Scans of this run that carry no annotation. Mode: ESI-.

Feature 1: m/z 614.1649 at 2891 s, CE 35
194.9238|0.14, 199.2353|0.14, 275.2091|1.00, 437.3687|0.17, 443.1591|0.18, 447.2823|0.18
553.1633|0.15, 569.1763|0.22, 595.0284|0.18, 596.1774|0.15

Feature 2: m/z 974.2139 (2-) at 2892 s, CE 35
335.0856|0.96, 411.3129|0.58, 495.6222|0.63, 631.4157|0.75, 765.3644|0.85, 793.5250|1.00
812.4275|0.66, 814.8906|0.63, 894.1624|0.52, 912.0766|0.99

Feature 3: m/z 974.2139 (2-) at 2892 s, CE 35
505.8587|0.39, 539.4555|0.13, 605.0397|0.74, 668.2362|0.29, 687.2076|0.17, 827.4111|0.14
897.6209|0.19, 955.7504|0.16, 1254.9860|0.13, 1298.9457|1.00

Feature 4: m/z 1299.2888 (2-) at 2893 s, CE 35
719.0936|1.00, 1255.1616|0.09

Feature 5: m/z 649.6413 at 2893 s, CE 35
605.2056|1.00

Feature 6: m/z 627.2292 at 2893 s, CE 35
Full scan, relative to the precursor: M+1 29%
399.2061|0.13, 417.2100|1.00, 418.2856|0.19

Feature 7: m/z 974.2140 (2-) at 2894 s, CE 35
470.1325|0.16, 605.4003|1.00, 648.9096|0.58, 662.8994|0.15, 683.5184|0.21, 740.1992|0.16
930.1655|0.49, 952.1760|0.30, 956.2805|0.30, 1299.1350|0.97

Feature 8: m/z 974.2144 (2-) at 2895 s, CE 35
399.3325|0.28, 542.3557|0.22, 681.3109|0.24, 776.4389|0.36, 798.5040|0.92, 910.7923|1.00
925.8162|0.13

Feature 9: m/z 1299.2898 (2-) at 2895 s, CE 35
605.3189|1.00

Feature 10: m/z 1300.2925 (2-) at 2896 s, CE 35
563.2082|0.04, 605.2424|1.00, 648.5264|0.09, 1026.0823|0.05, 1046.3115|0.04, 1211.0168|0.03
1254.8887|0.18

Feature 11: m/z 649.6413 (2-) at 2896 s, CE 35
605.2411|1.00

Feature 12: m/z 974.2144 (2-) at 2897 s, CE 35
516.6532|0.52, 788.3839|0.58, 806.9025|0.46, 811.4247|0.92, 815.5654|1.00, 856.2607|0.57
893.7213|0.48, 929.3081|0.63, 955.9890|0.75, 1143.3776|0.46

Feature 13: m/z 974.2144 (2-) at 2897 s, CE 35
605.2623|0.60, 648.9001|0.16, 772.4344|0.13, 811.5211|0.15, 812.2992|0.35, 888.3646|0.15
912.7205|0.14, 930.4844|0.43, 1254.9399|0.20, 1298.8981|1.00

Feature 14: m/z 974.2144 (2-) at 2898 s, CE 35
563.1782|0.04, 605.2023|1.00, 606.3281|0.29, 648.8694|0.21, 649.7854|0.05, 1210.9650|0.04
1254.7688|0.09, 1255.5298|0.04, 1298.8829|0.56, 1299.9730|0.67

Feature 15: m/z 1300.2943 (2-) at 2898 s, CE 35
430.7717|0.04, 605.3004|1.00, 1210.8230|0.09, 1254.9720|0.07

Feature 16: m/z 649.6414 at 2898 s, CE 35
605.2349|1.00

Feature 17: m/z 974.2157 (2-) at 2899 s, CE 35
605.2431|1.00, 606.2748|0.53, 648.8528|0.19, 649.7962|0.08, 877.7055|0.04, 1254.7980|0.06
1255.8767|0.06, 1298.9014|0.46, 1299.9874|0.81

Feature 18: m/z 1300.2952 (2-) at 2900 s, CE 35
545.5795|0.75, 563.4127|0.88, 946.3683|1.00, 987.1796|0.54, 1122.1748|0.29, 1211.3656|0.40

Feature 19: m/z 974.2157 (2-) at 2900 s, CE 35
509.2429|0.16, 564.3345|0.36, 605.2897|1.00, 767.0961|0.31, 869.7206|0.17, 913.6562|0.19
931.2336|0.19, 957.0174|0.28, 1300.2034|0.37, 1301.1530|0.26

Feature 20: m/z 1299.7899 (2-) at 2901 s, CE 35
473.4686|0.08, 563.1729|0.08, 605.1891|1.00, 648.7632|0.10, 685.4552|0.24, 829.8824|0.19
1083.5010|0.12, 1135.2294|0.10, 1211.3638|0.10, 1255.2249|0.12

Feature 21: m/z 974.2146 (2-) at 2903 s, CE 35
605.3254|1.00, 606.3481|0.20, 648.6876|0.08, 649.2989|0.06, 649.9535|0.07, 930.4671|0.07
1254.9431|0.14, 1256.0535|0.07, 1298.8199|0.58, 1299.9591|0.73

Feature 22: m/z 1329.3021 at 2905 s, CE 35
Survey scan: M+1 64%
1256.1978|1.00

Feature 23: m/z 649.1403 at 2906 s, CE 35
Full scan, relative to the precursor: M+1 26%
605.2128|0.08, 606.3837|0.11, 607.2744|1.00

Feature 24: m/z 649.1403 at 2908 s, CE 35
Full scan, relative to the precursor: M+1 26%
605.2516|1.00

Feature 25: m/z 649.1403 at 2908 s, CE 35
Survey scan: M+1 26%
299.2475|0.04, 413.2273|0.05, 441.0559|0.05, 475.3530|0.04, 605.2850|0.20, 606.2775|0.04
607.3209|1.00, 632.5102|0.03, 633.3166|0.07

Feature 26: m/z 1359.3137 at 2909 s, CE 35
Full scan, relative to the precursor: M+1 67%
813.3210|0.25, 981.2521|1.00, 1015.7362|0.46

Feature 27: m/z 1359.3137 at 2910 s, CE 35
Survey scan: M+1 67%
667.0664|0.48, 905.3757|0.30, 1315.6460|1.00

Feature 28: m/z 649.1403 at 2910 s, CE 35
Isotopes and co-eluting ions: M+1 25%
605.2554|1.00

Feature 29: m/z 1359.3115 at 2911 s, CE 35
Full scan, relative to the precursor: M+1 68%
1003.3934|1.00, 1019.4241|0.50

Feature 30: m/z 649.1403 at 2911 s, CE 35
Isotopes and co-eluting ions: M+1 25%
427.2786|0.54, 475.3736|0.45, 513.1790|0.61, 518.8974|0.88, 605.5479|1.00, 607.3972|0.47
619.1851|0.40, 629.6987|0.90, 630.8368|0.73, 633.4725|0.58

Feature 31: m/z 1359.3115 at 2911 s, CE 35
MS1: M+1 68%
682.7084|0.36, 713.3426|0.93, 928.3885|1.00, 941.7869|0.19, 1148.1780|0.32, 1299.8553|0.49
1342.4969|0.84

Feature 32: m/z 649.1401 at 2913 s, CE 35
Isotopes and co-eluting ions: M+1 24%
504.3749|0.03, 605.3411|1.00

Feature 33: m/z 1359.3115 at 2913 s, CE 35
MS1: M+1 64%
523.6409|0.11, 1119.5150|0.11, 1151.6946|0.09, 1196.9133|0.37, 1297.3405|0.35, 1298.6714|1.00
1316.1238|0.61

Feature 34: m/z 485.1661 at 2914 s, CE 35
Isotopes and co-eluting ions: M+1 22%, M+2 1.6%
143.0058|0.06, 157.0487|0.11, 173.0926|0.24, 174.9753|0.20, 190.9758|0.06, 193.0594|1.00
235.1009|0.36, 337.1160|0.28, 425.2040|0.24, 467.2556|0.33

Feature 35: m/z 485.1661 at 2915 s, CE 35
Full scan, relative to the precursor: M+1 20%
157.0259|0.10, 172.9671|0.35, 175.0330|0.41, 191.0584|0.12, 193.0512|1.00, 214.9641|0.14
235.1009|0.51, 337.0895|0.42, 425.2267|0.59, 467.3887|0.34

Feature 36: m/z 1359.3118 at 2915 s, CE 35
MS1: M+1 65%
636.3227|0.19, 684.3157|0.46, 855.3906|1.00, 1137.3671|0.20, 1138.6093|0.12, 1205.5868|0.33
1342.7186|0.38

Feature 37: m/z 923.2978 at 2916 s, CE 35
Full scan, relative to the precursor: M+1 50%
517.3259|0.06, 547.3595|0.05, 713.4193|0.08, 743.3972|0.10, 893.3376|1.00, 905.3733|0.28

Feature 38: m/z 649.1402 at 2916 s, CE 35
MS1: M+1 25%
301.1017|0.29, 311.3486|0.51, 518.6262|0.33, 533.4070|0.74, 549.4478|0.33, 589.3166|0.28
606.3299|0.82, 613.8021|0.26, 615.4421|1.00, 631.5192|0.53

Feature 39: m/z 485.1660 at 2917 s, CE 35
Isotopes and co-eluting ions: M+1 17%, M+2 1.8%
157.0862|0.19, 173.0883|0.29, 174.9564|0.65, 193.0340|1.00, 235.0887|0.76, 323.0753|0.27
337.1915|0.48, 425.1902|0.37, 449.3699|0.09, 467.1097|0.43

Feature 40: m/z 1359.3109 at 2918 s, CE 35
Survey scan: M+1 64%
713.2909|0.53, 818.3885|0.14, 1087.5693|0.54, 1198.2456|0.29, 1198.8816|0.32, 1205.1863|0.41
1287.1752|0.60, 1323.6919|0.71, 1343.1526|1.00

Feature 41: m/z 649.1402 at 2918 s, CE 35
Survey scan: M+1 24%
250.3004|0.47, 378.0904|0.17, 486.0709|0.11, 505.4296|0.45, 590.0901|0.21, 603.3000|0.17
605.5159|0.27, 606.4212|1.00, 607.7001|0.21, 634.5406|0.11

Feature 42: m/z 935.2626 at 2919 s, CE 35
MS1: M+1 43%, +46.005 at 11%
545.2946|0.41, 739.1961|1.00, 793.2698|0.04, 887.2954|0.12, 917.1497|0.08

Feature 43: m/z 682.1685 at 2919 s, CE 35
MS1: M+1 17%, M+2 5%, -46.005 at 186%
359.1245|0.10, 545.3063|0.13, 637.5066|0.19, 638.3649|1.00

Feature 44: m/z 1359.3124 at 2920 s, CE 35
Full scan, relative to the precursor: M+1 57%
635.1956|0.08, 687.3420|0.57, 926.2916|0.24, 1037.3038|0.29, 1154.3578|0.11, 1238.8403|0.28
1247.0591|0.35, 1342.8992|1.00

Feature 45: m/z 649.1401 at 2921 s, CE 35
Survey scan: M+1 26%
250.2275|0.79, 470.7509|0.27, 474.4216|0.27, 562.5229|0.21, 569.2016|0.22, 571.4553|0.26
592.4141|0.21, 605.3961|0.34, 606.4250|0.47, 632.2403|1.00

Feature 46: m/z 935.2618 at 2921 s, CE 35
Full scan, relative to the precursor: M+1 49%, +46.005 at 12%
545.3017|0.40, 739.1880|1.00, 793.2654|0.06, 887.2875|0.13, 917.1075|0.08

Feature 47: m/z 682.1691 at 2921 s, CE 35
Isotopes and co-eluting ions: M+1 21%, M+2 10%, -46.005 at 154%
545.3005|0.14, 636.1331|0.04, 637.3432|0.13, 638.3196|1.00

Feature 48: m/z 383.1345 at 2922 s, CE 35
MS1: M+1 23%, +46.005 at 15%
164.0361|0.29, 179.0185|1.00

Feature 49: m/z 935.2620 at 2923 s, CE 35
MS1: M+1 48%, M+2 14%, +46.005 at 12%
545.3028|0.39, 739.2839|1.00, 793.2515|0.06, 887.2337|0.12, 917.2000|0.10

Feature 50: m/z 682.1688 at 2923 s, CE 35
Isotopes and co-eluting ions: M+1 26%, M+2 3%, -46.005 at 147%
545.3228|0.21, 636.1652|0.04, 637.3174|0.06, 638.2523|1.00

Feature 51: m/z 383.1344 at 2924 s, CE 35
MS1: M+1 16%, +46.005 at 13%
163.9739|0.27, 179.0352|1.00

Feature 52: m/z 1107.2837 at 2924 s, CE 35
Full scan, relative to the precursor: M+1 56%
506.0649|0.38, 743.4396|0.68, 798.5789|0.49, 931.7572|0.41, 944.5603|0.73, 978.9628|0.93
1019.3707|0.80, 1032.7576|0.54, 1062.7048|0.83, 1089.3657|1.00

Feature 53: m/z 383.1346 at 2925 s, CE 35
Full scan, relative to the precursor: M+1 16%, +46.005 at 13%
163.9753|0.25, 179.1148|1.00

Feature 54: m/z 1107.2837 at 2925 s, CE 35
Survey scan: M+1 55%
320.0793|0.27, 614.3970|0.57, 736.2900|0.61, 767.4004|0.28, 780.6086|0.47, 798.4351|1.00
911.5022|0.35, 930.2372|0.35, 944.0048|0.42, 959.8048|0.68

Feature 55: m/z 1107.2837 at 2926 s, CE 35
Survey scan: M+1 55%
506.0752|0.38, 509.4841|0.30, 794.2473|0.40, 798.1760|1.00, 799.4244|0.38, 816.0155|0.34
884.1786|0.27, 976.2151|0.34, 1063.2031|0.35, 1088.0974|0.37

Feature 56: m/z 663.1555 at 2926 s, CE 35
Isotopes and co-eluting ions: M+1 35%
471.3736|0.04, 486.0524|0.08, 563.2548|1.00, 617.2396|0.14, 619.0589|0.04, 645.5045|0.05

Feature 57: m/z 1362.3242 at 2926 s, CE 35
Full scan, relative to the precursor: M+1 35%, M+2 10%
635.5481|0.41, 636.2853|1.00, 680.9170|0.16, 929.7948|0.13, 1059.2002|0.31, 1171.8345|0.17
1185.2352|0.39, 1199.4838|0.53, 1211.6273|0.12, 1343.5917|0.34

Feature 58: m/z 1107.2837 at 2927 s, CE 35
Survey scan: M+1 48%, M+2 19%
542.1920|0.19, 795.1511|0.14, 798.3029|1.00, 834.5012|0.29, 903.0258|0.16, 945.1420|0.14
978.4783|0.14, 1019.6479|0.24, 1089.6021|0.28, 1091.7612|0.29

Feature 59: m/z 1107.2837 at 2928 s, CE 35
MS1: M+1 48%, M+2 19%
461.9945|0.32, 505.9531|1.00, 561.2244|0.82, 754.8014|0.57, 798.7659|0.64, 978.5541|0.44
1055.4841|0.39, 1064.4807|0.32, 1089.5198|0.66, 1090.4000|0.66

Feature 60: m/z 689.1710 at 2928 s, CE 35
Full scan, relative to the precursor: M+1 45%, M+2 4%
269.1716|0.06, 526.4469|0.03, 545.3047|0.75, 563.2181|1.00, 645.2677|0.10

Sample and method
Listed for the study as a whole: Petroselinum crispum, blank sample
Mass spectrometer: LTQ-FT (Thermo Fisher Scientific)
This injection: treatment: cultivation shelf grown, 34S labeled; organism: Petroselinum crispum; tissue: root
Title: LC-MS analysis of parsley
